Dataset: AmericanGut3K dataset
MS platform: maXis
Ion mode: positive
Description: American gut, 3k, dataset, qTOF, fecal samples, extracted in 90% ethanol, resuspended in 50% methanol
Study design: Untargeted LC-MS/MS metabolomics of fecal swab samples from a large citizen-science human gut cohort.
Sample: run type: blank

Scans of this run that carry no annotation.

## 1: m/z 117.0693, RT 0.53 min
#m/z	Intensität
88.9361	420
117.0727	999

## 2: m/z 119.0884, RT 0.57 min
#m/z	Intensität
78.9832	384
115.9558	346
119.0897	999

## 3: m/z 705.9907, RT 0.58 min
#m/z	Intensität
84.0809	128
84.9107	66
302.8483	51
346.7953	60
401.2436	66
432.8225	89
455.9813	92
530.7348	72
562.8520	66
602.0157	128
603.0096	54
644.0096	999
645.0004	158
659.9943	60
664.9923	54
705.9844	418

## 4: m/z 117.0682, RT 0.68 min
#m/z	Intensität
99.0429	115
117.0695	999

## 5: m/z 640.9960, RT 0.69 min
#m/z	Intensität
250.9396	634
268.9822	634
274.8863	779
274.9392	536
276.9533	999
314.8741	682
374.1896	975
450.9669	512
494.8087	414
517.9999	439
521.9658	609
525.1453	414
551.3902	609
575.2098	560
581.9805	463
590.0095	999
602.0120	731
607.8924	439

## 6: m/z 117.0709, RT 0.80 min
#m/z	Intensität
83.3246	145
115.0391	282
117.0674	999

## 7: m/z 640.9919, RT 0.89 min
#m/z	Intensität
90.9797	574
278.7854	680
283.0469	617
320.8606	446
325.0903	468
350.8963	468
373.9727	617
414.8603	574
453.8102	489
469.9353	446
482.9463	744
492.9562	446
520.7737	510
532.7346	808
538.0082	446
545.1781	723
602.0091	999
621.9519	446

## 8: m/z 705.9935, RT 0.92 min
#m/z	Intensität
180.8391	55
292.9433	64
352.9195	78
390.9006	81
415.9731	51
432.9260	46
495.1890	51
529.7480	62
556.7957	64
601.9720	46
602.0176	74
611.7797	53
617.9689	74
622.0142	94
643.8702	62
643.9326	74
644.0103	999
645.0191	145

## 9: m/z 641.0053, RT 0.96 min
#m/z	Intensität
210.9125	228
226.9093	371
231.0030	333
255.0070	276
299.9932	228
309.8582	266
318.8777	228
385.8715	219
425.0497	352
465.1978	257
504.7988	228
543.3612	228
545.0208	228
562.0222	295
602.0248	438
624.4958	238
637.9705	314
640.9977	999

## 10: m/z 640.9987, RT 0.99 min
#m/z	Intensität
228.9769	184
278.8688	136
288.9335	150
303.8604	170
353.1341	143
426.8078	116
448.1241	238
506.3118	170
539.9787	143
540.0160	122
597.6844	204
601.9481	143
602.0204	571
603.0482	245
631.4893	122
640.9951	999

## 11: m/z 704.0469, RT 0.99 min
#m/z	Intensität
143.0576	100
169.9573	70
302.9182	62
322.2193	68
386.7650	60
412.9713	68
419.0200	76
426.8026	79
517.9650	62
556.8491	62
582.3539	70
602.0236	73
644.0125	999
645.0381	119
646.0153	127
656.5547	68
661.4021	62
666.9883	65

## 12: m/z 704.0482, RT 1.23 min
#m/z	Intensität
167.2025	47
207.9498	84
230.9173	84
411.9114	58
453.9196	92
464.7495	50
468.6923	52
501.9958	58
595.0175	55
598.4908	79
622.0292	50
643.9472	60
644.0061	999
659.0570	50
665.9824	76
681.8564	58
686.9866	50
698.0211	55

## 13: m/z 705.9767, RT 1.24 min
#m/z	Intensität
254.9514	43
323.2162	45
396.9737	50
429.4270	46
455.1292	52
489.9502	46
531.6864	41
599.9831	43
602.8389	57
608.2941	57
644.0115	999
645.0127	121
646.0119	75
650.9752	53
657.5624	52
705.9777	303

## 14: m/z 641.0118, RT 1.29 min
#m/z	Intensität
240.8686	350
291.0016	456
357.2054	403
407.1394	403
525.8739	315
538.0114	456
540.7648	368
553.6352	596
582.4827	421
602.3627	403
604.0335	315
641.0027	999

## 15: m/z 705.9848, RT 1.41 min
#m/z	Intensität
86.0964	45
352.9360	68
411.9664	70
437.3292	53
498.7925	58
548.8520	100
561.9569	60
570.7075	48
589.7502	65
602.0152	128
621.8420	55
643.8796	55
644.0156	999
644.2231	80
645.0215	60
646.0019	55
658.9276	60
705.9783	200

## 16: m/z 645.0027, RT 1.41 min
#m/z	Intensität
167.9316	687
253.9167	500
354.8973	416
390.9909	395
471.9398	395
476.4085	479
476.4983	624
482.7280	458
509.0787	708
535.7717	395
544.8066	416
552.9410	562
570.9229	562
573.8961	416
583.0009	416
602.8535	583
604.0247	395
641.4962	999

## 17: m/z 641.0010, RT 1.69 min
#m/z	Intensität
210.9161	526
245.9335	789
248.9871	841
265.9462	631
286.9465	683
298.9117	552
331.0003	709
354.0193	578
360.9161	868
371.9591	972
384.2591	868
407.8301	999
422.7976	789
468.8255	631
519.0447	631
594.4417	736
602.0432	999
622.0180	605

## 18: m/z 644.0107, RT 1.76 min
#m/z	Intensität
214.9261	32
250.9128	44
252.9767	42
290.8527	58
308.8185	38
313.2111	38
327.1866	37
350.8166	42
392.7671	46
414.9785	35
451.7287	51
569.1560	44
578.4572	52
641.0027	190
641.4967	48
642.0214	90
642.2963	48
644.0114	999

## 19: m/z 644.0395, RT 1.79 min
#m/z	Intensität
267.8033	526
272.9104	368
307.8586	596
349.9565	298
355.0663	316
358.9217	526
380.8518	561
383.3035	456
420.9486	403
462.7269	421
468.1749	368
468.9775	298
495.9323	456
597.1441	351
601.9958	333
603.0263	403
619.9692	351
640.9990	999

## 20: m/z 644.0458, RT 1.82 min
#m/z	Intensität
83.0236	227
190.9776	297
222.9390	247
251.1611	277
276.8969	247
308.8837	218
448.9897	257
486.2479	247
493.9062	317
526.0081	227
541.0188	218
556.9477	326
582.0015	237
602.0282	455
623.0609	287
625.0242	247
641.0014	999
641.5044	287

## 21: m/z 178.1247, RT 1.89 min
#m/z	Intensität
100.9996	135
125.0046	104
130.9613	42
131.0844	99
136.9312	57
138.9349	104
150.0187	114
154.9347	65
158.9491	42
161.0928	75
161.1340	62
178.1219	999

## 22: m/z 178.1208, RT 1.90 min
#m/z	Intensität
84.9393	36
84.9530	40
94.0598	28
101.0049	61
105.0676	49
114.9488	45
119.0271	47
119.0484	127
119.9810	42
120.0506	40
132.0047	85
135.9285	33
150.0041	54
151.0731	47
155.9729	54
158.9686	38
175.0079	52
178.1222	999

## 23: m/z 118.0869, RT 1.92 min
#m/z	Intensität
76.0754	76
76.9303	60
88.9901	58
116.0040	48
118.0849	999

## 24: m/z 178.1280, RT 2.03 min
#m/z	Intensität
91.0527	543
92.9410	565
101.0017	608
103.0546	934
119.0508	999
130.9676	630
131.0732	543
132.0035	543
133.0647	521
134.9439	434
149.0287	673
149.0669	652
150.0131	825
153.9348	434

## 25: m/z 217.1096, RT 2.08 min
#m/z	Intensität
80.9489	789
134.8852	736
135.0514	789
147.1217	684
174.9366	526
176.9511	999
178.9433	578
183.0439	736
190.0005	867
194.9317	710
196.9670	815
199.1293	657
203.0871	526
204.9445	710
207.0069	552
215.1044	973

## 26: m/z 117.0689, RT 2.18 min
#m/z	Intensität
74.9257	66
77.0025	105
90.9491	48
115.0531	93
117.0706	999

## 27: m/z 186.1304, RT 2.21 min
#m/z	Intensität
75.0256	230
79.0086	60
99.0597	175
113.9640	71
115.0621	105
127.0952	162
144.0658	110
144.0895	78
145.1047	282
163.0011	71
163.1155	999
163.9475	133
164.1224	92
166.0880	60
179.9569	81
179.9870	81
181.1275	107
186.1331	133

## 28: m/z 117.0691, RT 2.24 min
#m/z	Intensität
115.0524	151
115.0931	68
117.0708	999

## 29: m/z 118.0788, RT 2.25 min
#m/z	Intensität
83.9318	358
91.0552	999
96.9966	253
115.9882	522
116.0170	447

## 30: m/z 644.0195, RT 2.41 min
#m/z	Intensität
184.0815	114
235.1442	82
263.0181	98
273.0049	82
277.9666	111
305.0824	98
326.0297	126
342.2025	101
348.8185	79
407.0172	85
435.0329	111
463.0053	98
539.9940	85
596.2499	111
596.9763	174
603.4871	89
618.7948	89
644.0121	999
